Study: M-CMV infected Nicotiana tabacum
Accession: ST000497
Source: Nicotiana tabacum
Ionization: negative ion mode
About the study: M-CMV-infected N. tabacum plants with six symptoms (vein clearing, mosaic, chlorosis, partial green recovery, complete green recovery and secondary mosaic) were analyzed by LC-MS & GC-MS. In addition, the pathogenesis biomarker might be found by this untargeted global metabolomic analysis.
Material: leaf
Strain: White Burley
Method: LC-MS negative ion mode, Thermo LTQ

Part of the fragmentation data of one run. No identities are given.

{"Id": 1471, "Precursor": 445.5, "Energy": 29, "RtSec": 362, "mzs": [190.9, 295.3, 313.3, 314.3, 331.4, 332.3, 415.3, 416.4, 427.5, 428.5], "intensities": [13, 5, 100, 21, 21, 5, 39, 13, 15, 5]}

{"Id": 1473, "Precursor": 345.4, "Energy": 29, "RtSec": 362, "mzs": [313.3, 314.3, 331.2, 332.4], "intensities": [100, 20, 29, 8]}

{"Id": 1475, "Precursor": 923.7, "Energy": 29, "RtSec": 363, "mzs": [468.3, 483.3, 484.4, 526.3, 541.3, 555.2, 597.4, 613.4, 614.4, 615.4, 891.5, 893.6, 894.6, 902.9], "intensities": [13, 22, 7, 5, 53, 6, 8, 7, 15, 6, 22, 100, 63, 4]}

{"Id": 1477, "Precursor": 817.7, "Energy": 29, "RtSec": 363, "mzs": [537.2, 538.3, 539.3, 540.3, 559.3, 560.4, 561.4, 562.4, 815.5], "intensities": [100, 73, 19, 5, 74, 73, 52, 13, 9]}

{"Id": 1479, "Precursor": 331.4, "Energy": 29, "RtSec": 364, "mzs": [313.3, 314.3, 331.3], "intensities": [100, 23, 26]}

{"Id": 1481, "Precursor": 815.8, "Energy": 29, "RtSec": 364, "mzs": [537.3, 538.4, 559.3, 560.3], "intensities": [92, 21, 100, 24]}

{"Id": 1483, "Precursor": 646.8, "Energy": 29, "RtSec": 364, "mzs": [237.3, 263.1, 347.4, 364.4, 365.5, 366.4, 390.5, 391.5, 406.5, 407.5, 598.7, 614.7, 615.7, 616.7, 617.7, 627.7, 628.7, 629.8], "intensities": [7, 26, 12, 33, 63, 11, 100, 25, 18, 6, 11, 30, 14, 84, 35, 73, 47, 16]}

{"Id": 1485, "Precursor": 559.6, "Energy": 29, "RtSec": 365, "mzs": [427.4, 428.4], "intensities": [100, 33]}

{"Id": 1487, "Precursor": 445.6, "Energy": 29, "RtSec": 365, "mzs": [176.9, 190.9, 295.4, 313.4, 314.4, 331.4, 332.5, 415.4, 416.3, 427.4, 428.5], "intensities": [5, 11, 5, 100, 19, 19, 5, 38, 13, 14, 4]}

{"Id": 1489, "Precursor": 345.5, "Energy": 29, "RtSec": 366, "mzs": [313.4, 314.3, 331.4, 332.4], "intensities": [100, 19, 30, 8]}

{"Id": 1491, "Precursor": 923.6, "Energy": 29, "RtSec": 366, "mzs": [468.2, 483.2, 484.3, 541.2, 555.2, 597.3, 613.2, 614.3, 615.2, 891.4, 893.5, 894.6], "intensities": [13, 26, 5, 42, 5, 7, 7, 15, 5, 19, 100, 48]}

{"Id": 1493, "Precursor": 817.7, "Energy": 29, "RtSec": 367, "mzs": [537.4, 538.4, 539.4, 559.4, 560.4, 561.3, 562.5, 815.6], "intensities": [63, 56, 20, 85, 100, 38, 8, 10]}

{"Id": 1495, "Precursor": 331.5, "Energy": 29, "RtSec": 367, "mzs": [313.4, 314.3, 331.3], "intensities": [100, 21, 27]}

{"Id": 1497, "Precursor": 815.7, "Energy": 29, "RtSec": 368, "mzs": [537.3, 538.3, 559.4, 560.3], "intensities": [59, 12, 100, 26]}

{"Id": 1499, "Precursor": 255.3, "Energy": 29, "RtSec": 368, "mzs": [211.2, 237.2, 238.1, 255.1], "intensities": [1, 13, 2, 100]}

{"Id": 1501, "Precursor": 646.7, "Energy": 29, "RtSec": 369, "mzs": [237.3, 263.2, 347.3, 364.3, 365.4, 366.4, 390.5, 391.5, 406.5, 598.8, 599.9, 614.8, 615.8, 616.8, 617.9, 627.6, 628.6, 629.7], "intensities": [7, 22, 12, 31, 56, 13, 100, 24, 18, 13, 6, 29, 15, 79, 29, 79, 45, 17]}

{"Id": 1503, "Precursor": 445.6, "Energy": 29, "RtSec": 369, "mzs": [161.9, 176.9, 190.9, 295.3, 313.4, 314.4, 331.3, 332.5, 415.3, 416.3, 427.4, 428.5], "intensities": [6, 16, 12, 5, 100, 20, 20, 4, 38, 13, 14, 5]}

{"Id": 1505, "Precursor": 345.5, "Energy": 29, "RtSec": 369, "mzs": [313.3, 314.4, 331.3, 332.3], "intensities": [100, 22, 29, 8]}

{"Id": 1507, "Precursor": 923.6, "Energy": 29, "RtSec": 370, "mzs": [468.3, 469.4, 483.2, 484.3, 541.2, 555.4, 597.3, 613.5, 614.3, 615.4, 891.6, 893.0, 893.7, 894.6], "intensities": [15, 4, 28, 7, 40, 5, 9, 10, 13, 6, 21, 8, 100, 59]}

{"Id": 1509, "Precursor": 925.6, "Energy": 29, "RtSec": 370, "mzs": [468.3, 469.3, 483.3, 484.4, 541.3, 542.4, 597.4, 613.4, 614.4, 615.4, 891.6, 892.6, 893.7, 894.7, 895.7, 896.8], "intensities": [12, 5, 28, 12, 19, 16, 6, 6, 13, 7, 6, 12, 100, 69, 36, 4]}

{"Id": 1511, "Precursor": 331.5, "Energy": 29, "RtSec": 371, "mzs": [313.4, 314.3, 331.3], "intensities": [100, 20, 25]}

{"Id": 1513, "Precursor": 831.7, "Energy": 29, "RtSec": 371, "mzs": [699.7, 700.7, 741.7, 742.8], "intensities": [100, 41, 86, 41]}

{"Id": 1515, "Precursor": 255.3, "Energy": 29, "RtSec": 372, "mzs": [211.1, 236.0, 237.2, 255.1], "intensities": [1, 1, 10, 100]}

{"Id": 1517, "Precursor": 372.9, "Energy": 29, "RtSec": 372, "mzs": [341.3, 342.4, 355.3, 359.3, 360.3, 373.2], "intensities": [100, 9, 10, 24, 5, 5]}

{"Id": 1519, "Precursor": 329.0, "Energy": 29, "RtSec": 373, "mzs": [255.2, 310.4, 311.2, 312.3, 329.3], "intensities": [16, 17, 100, 24, 6]}

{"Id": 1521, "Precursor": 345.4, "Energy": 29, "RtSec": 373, "mzs": [313.3, 314.4, 331.3, 332.3], "intensities": [100, 22, 29, 8]}

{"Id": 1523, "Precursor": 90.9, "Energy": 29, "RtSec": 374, "mzs": [58.9, 70.9, 88.9, 90.8], "intensities": [1, 1, 2, 100]}

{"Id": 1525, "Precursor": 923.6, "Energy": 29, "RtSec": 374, "mzs": [468.3, 469.3, 483.2, 484.2, 541.2, 597.3, 613.3, 614.3, 615.3, 891.6, 893.6, 894.6], "intensities": [14, 4, 24, 7, 40, 7, 7, 14, 6, 18, 100, 52]}

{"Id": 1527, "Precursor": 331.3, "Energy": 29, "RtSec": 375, "mzs": [313.3, 314.3, 331.3], "intensities": [100, 23, 28]}

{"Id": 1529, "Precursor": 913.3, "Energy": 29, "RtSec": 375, "mzs": [277.3, 287.1, 379.2, 397.2, 415.2, 484.4, 485.3, 542.3, 543.2, 544.3, 615.4, 635.3, 652.8, 653.4, 657.2, 675.2, 893.5, 894.5], "intensities": [24, 5, 100, 57, 9, 5, 5, 7, 16, 5, 5, 84, 7, 22, 88, 28, 13, 6]}
